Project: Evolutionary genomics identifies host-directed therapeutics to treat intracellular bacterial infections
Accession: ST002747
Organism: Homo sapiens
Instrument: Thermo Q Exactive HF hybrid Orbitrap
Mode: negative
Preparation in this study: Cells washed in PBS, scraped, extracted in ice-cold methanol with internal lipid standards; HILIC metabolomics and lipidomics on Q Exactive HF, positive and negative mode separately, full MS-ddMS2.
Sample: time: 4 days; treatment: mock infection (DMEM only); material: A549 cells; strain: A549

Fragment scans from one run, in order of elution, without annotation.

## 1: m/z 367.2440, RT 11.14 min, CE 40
strong (>30%): 59.0126 98.8531 116.9298 202.9874 217.0041 294.8297 301.7941

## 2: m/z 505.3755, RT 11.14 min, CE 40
strong (>30%): 59.0126
medium (5-30%): 445.3528
weak (<5%): 301.7956

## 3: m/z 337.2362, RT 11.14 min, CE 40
strong (>30%): 255.2328
medium (5-30%): 59.0127 96.9591 301.7886
weak (<5%): 60.9687 132.8416 142.1234

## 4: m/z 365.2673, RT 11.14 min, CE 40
strong (>30%): 59.0126 283.2642 365.2688
medium (5-30%): 297.1563 301.8001 342.9482

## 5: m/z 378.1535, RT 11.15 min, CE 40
strong (>30%): 61.9871 220.1454 221.1546 236.1050 378.1536
medium (5-30%): 71.0125 79.9559 101.9799 147.8723 192.1154 193.1597 204.7883 293.1760 301.7823

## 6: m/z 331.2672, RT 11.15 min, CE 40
strong (>30%): 331.2673
medium (5-30%): 60.9737 112.9844 126.9994 295.2447 313.2571
weak (<5%): 76.9690 301.7737 307.1837

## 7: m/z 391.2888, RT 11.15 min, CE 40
strong (>30%): 59.0125
weak (<5%): 301.7921 331.2673

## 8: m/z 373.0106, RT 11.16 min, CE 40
strong (>30%): 59.0126 126.9998 141.0156
medium (5-30%): 54.9624 102.9099 218.8270 301.8015 303.0898 331.2681

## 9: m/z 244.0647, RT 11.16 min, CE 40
strong (>30%): 59.0126
medium (5-30%): 61.9872 115.9196 184.0426
weak (<5%): 166.0320

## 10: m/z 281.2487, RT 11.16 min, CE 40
strong (>30%): 281.2485
weak (<5%): 281.0706 281.1756

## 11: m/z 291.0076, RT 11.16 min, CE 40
strong (>30%): 59.0125 127.0001 141.0156
medium (5-30%): 61.9871 79.9561 112.0765
weak (<5%): 109.0514 252.0647

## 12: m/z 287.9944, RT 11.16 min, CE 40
strong (>30%): 59.0125
medium (5-30%): 203.9736 227.9724
weak (<5%): 116.9290 158.9382

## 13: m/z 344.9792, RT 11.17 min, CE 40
strong (>30%): 59.0127 112.9843 127.0000
medium (5-30%): 83.1080 85.9196 141.0166 301.8020 338.2278

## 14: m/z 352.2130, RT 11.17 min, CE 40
strong (>30%): 59.0129 99.0807 221.1555 235.1219 266.2131 301.7845
medium (5-30%): 64.0154 82.0833

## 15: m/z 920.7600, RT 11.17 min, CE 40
strong (>30%): 132.1676 152.1589 171.8351 202.1932 742.6065

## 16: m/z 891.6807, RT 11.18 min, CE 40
strong (>30%): 699.5591 741.6092 831.6572
medium (5-30%): 78.0029 301.7841 357.0646 360.7515 412.2696 651.5080 756.4955

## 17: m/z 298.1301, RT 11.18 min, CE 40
strong (>30%): 60.9738 184.0429
medium (5-30%): 61.9872 164.0162 166.0322 182.0271 184.0151
weak (<5%): 148.0222 258.0052

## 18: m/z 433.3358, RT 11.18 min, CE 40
strong (>30%): 59.0126
medium (5-30%): 101.9352 130.0225 301.7898 303.2558 414.5059 427.3124

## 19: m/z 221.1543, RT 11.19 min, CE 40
strong (>30%): 221.1542
medium (5-30%): 139.0002
weak (<5%): 59.0125 90.9320 96.9584 153.0158 164.0842 205.1219

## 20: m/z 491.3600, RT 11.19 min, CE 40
strong (>30%): 57.9516 301.7920 323.7394 373.2607 485.7891

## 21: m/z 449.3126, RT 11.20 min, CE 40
strong (>30%): 59.0129 77.0205 139.8915 229.2909 301.7811 356.4178

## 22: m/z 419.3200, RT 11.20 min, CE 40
strong (>30%): 59.0125 301.7870
medium (5-30%): 110.9520 148.1439

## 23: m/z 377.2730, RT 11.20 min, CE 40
strong (>30%): 64.1601 64.9210 99.3421 103.4839 109.1905 301.7693 301.8037

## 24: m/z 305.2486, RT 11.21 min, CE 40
strong (>30%): 59.0126 141.0160 305.2486
medium (5-30%): 72.9923 79.9562 301.7892
weak (<5%): 119.1151 240.9990

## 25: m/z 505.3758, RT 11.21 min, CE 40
strong (>30%): 59.0125
medium (5-30%): 445.3511
weak (<5%): 301.7927

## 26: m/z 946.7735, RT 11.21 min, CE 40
strong (>30%): 70.6201 121.4288 301.7838

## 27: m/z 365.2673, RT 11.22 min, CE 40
strong (>30%): 283.2644 365.2686
medium (5-30%): 59.0124 297.1537 301.7917
weak (<5%): 132.8661 157.0066 182.0921

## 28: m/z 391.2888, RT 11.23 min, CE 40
strong (>30%): 59.0126
weak (<5%): 301.7943

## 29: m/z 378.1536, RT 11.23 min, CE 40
strong (>30%): 61.9871 220.1467 221.1543 236.1053 378.1531
medium (5-30%): 71.0130 119.8749 136.0888 193.1597 275.1672 293.1767 301.7990
weak (<5%): 87.8856

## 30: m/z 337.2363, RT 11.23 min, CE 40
strong (>30%): 255.2327
medium (5-30%): 59.0128 96.9591 301.7882
weak (<5%): 205.9663

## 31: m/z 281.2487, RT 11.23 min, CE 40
strong (>30%): 281.2486
weak (<5%): 116.9715

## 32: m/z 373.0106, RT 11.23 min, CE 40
strong (>30%): 59.0126 127.0002 141.0163 301.7928 331.2693
medium (5-30%): 61.9873 106.0292 140.0086

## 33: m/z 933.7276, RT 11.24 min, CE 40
strong (>30%): 741.6074
medium (5-30%): 197.8128 301.7918 380.1979 767.8763 873.7008

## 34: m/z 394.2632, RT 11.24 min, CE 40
strong (>30%): 59.0125 61.9870 312.1736
medium (5-30%): 183.8736 301.7982 326.1878

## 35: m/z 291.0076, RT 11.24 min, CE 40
strong (>30%): 59.0125 127.0000 141.0163
medium (5-30%): 59.0650 61.9873 79.9563 117.9726 154.0440 155.0707 209.0802

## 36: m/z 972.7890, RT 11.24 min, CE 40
strong (>30%): 140.9188 285.8905 301.7994 324.1989 386.1750 490.4447 570.0798 964.0402

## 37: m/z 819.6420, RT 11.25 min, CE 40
strong (>30%): 627.5177 759.6133
medium (5-30%): 126.8273 167.8712 301.8067 501.7780 628.4826 677.7769

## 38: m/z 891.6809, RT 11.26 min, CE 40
strong (>30%): 699.5622 741.6110 831.6564
medium (5-30%): 169.8288 195.7936 301.8011 561.8060 784.8695

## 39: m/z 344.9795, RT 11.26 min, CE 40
strong (>30%): 59.0128 72.0516 112.9845 127.0001 338.2948

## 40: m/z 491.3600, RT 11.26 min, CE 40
strong (>30%): 92.0891 95.9998 103.0322 160.9594 301.7957 372.6807
